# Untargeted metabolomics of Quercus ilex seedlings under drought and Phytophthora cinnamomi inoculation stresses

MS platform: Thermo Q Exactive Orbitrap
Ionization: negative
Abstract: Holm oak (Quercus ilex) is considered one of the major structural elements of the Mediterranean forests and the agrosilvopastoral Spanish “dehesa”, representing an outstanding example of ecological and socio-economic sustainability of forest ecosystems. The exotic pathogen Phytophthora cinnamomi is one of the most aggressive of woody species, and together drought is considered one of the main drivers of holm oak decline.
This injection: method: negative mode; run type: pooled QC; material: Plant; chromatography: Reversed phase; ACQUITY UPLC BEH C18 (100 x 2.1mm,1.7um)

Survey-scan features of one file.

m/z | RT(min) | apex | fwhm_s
647.1380 | 3.84 | 6.3e5 | 4
150.0557 | 3.84 | 5.8e5 | 3
379.0664 | 3.84 | 5.8e5 | 4
96.9670 | 3.84 | 5.4e5 | 6
609.1251 | 3.84 | 5.2e5 | 5
164.0111 | 3.84 | 5.1e5 | 4
757.1126 | 3.84 | 4.8e5 | 7
72.2693 | 3.86 | 3.6e6 | 5
407.0068 | 3.86 | 2.7e6 | 6
125.0238 | 3.86 | 1.9e6 | 6
323.0324 | 3.86 | 1.9e6 | 4
385.0322 | 3.86 | 1.6e6 | 5
167.0346 | 3.86 | 1.6e6 | 4
133.0140 | 3.86 | 1.5e6 | 6
401.0545 | 3.86 | 1.5e6 | 5
165.0189 | 3.86 | 1.3e6 | 6
481.1343 | 3.86 | 1.1e6 | 5
179.0347 | 3.86 | 9.3e5 | 5
689.1496 | 3.86 | 8.5e5 | 6
205.0502 | 3.86 | 8.0e5 | 4
455.0358 | 3.86 | 7.2e5 | 6
632.0622 | 3.86 | 6.9e5 | 5
585.7865 | 3.86 | 6.7e5 | 3
572.6278 | 3.86 | 5.9e5 | 3
150.0318 | 3.86 | 5.7e5 | 5
421.0224 | 3.86 | 5.7e5 | 4
83.0137 | 3.86 | 5.7e5 | 4
72.5201 | 3.86 | 5.3e5 | 4
901.1474 | 3.86 | 4.5e5 | 4
617.1232 | 3.86 | 4.4e5 | 5
163.0395 | 3.87 | 3.2e6 | 4
465.1033 | 3.87 | 3.1e6 | 4
463.0876 | 3.87 | 2.7e6 | 4
149.0240 | 3.87 | 1.2e6 | 11
635.0883 | 3.87 | 1.0e6 | 4
144.9231 | 3.87 | 9.2e5 | 6
203.0559 | 3.87 | 8.2e5 | 4
727.1919 | 3.87 | 6.7e5 | 4
173.0452 | 3.87 | 5.7e5 | 6
1036.1691 | 3.87 | 5.1e5 | 6
625.1551 | 3.87 | 5.1e5 | 3
311.0528 | 3.87 | 4.9e5 | 5
753.1640 | 3.87 | 4.8e5 | 2
609.0518 | 3.87 | 4.6e5 | 7
154.0225 | 3.87 | 4.3e5 | 36
204.0298 | 3.88 | 2.9e6 | 4
891.1322 | 3.88 | 2.2e6 | 6
451.1237 | 3.88 | 1.5e6 | 4
451.1603 | 3.88 | 1.4e6 | 3
119.0499 | 3.88 | 1.2e6 | 4
333.0611 | 3.88 | 8.7e5 | 6
849.2025 | 3.88 | 6.3e5 | 10
435.0922 | 3.88 | 5.9e5 | 11
433.9931 | 3.88 | 5.4e5 | 6
381.1760 | 3.88 | 4.6e5 | 4
425.0456 | 3.88 | 4.5e5 | 5
645.1245 | 3.88 | 4.4e5 | 4
345.1185 | 3.90 | 4.0e6 | 3
435.0692 | 3.90 | 3.2e6 | 3
756.1059 | 3.90 | 1.5e6 | 4
405.0799 | 3.90 | 1.3e6 | 3
183.0295 | 3.90 | 8.4e5 | 4
497.1660 | 3.90 | 7.3e5 | 4
783.0674 | 3.90 | 5.2e5 | 12
890.6262 | 3.90 | 4.8e5 | 7
111.0086 | 3.90 | 4.4e5 | 8
453.0670 | 3.90 | 4.3e5 | 7
425.1448 | 3.91 | 3.6e6 | 3
219.1234 | 3.91 | 1.3e6 | 3
728.1573 | 3.91 | 1.1e6 | 17
495.0776 | 3.91 | 1.1e6 | 5
319.0851 | 3.91 | 9.6e5 | 4
433.1346 | 3.91 | 6.8e5 | 3
755.0985 | 3.91 | 4.6e5 | 8
748.1084 | 3.92 | 2.7e6 | 5
584.1240 | 3.92 | 2.1e6 | 10
307.1031 | 3.92 | 5.3e5 | 5
407.1917 | 3.92 | 4.9e5 | 3
377.1811 | 3.92 | 4.3e5 | 3
529.1766 | 3.92 | 4.3e5 | 3
612.0748 | 3.94 | 4.0e6 | 4
112.9812 | 3.94 | 1.7e6 | 8
112.9895 | 3.94 | 1.7e6 | 17
211.0609 | 3.94 | 1.0e6 | 3
455.1554 | 3.94 | 8.7e5 | 4
371.1342 | 3.94 | 6.6e5 | 3
659.1167 | 3.94 | 6.1e5 | 4
583.1167 | 3.94 | 5.2e5 | 5
423.0929 | 3.95 | 2.8e6 | 3
483.0775 | 3.95 | 1.8e6 | 5
508.1001 | 3.95 | 1.1e6 | 4
830.0962 | 3.95 | 9.7e5 | 6
389.1083 | 3.95 | 7.5e5 | 4
686.0644 | 3.95 | 6.0e5 | 3
383.1188 | 3.95 | 5.5e5 | 3
112.4195 | 3.95 | 5.2e5 | 6
897.1874 | 3.95 | 4.9e5 | 6
1017.2091 | 3.97 | 7.7e5 | 4
479.0827 | 3.97 | 6.7e5 | 4
433.0770 | 3.97 | 5.9e5 | 4
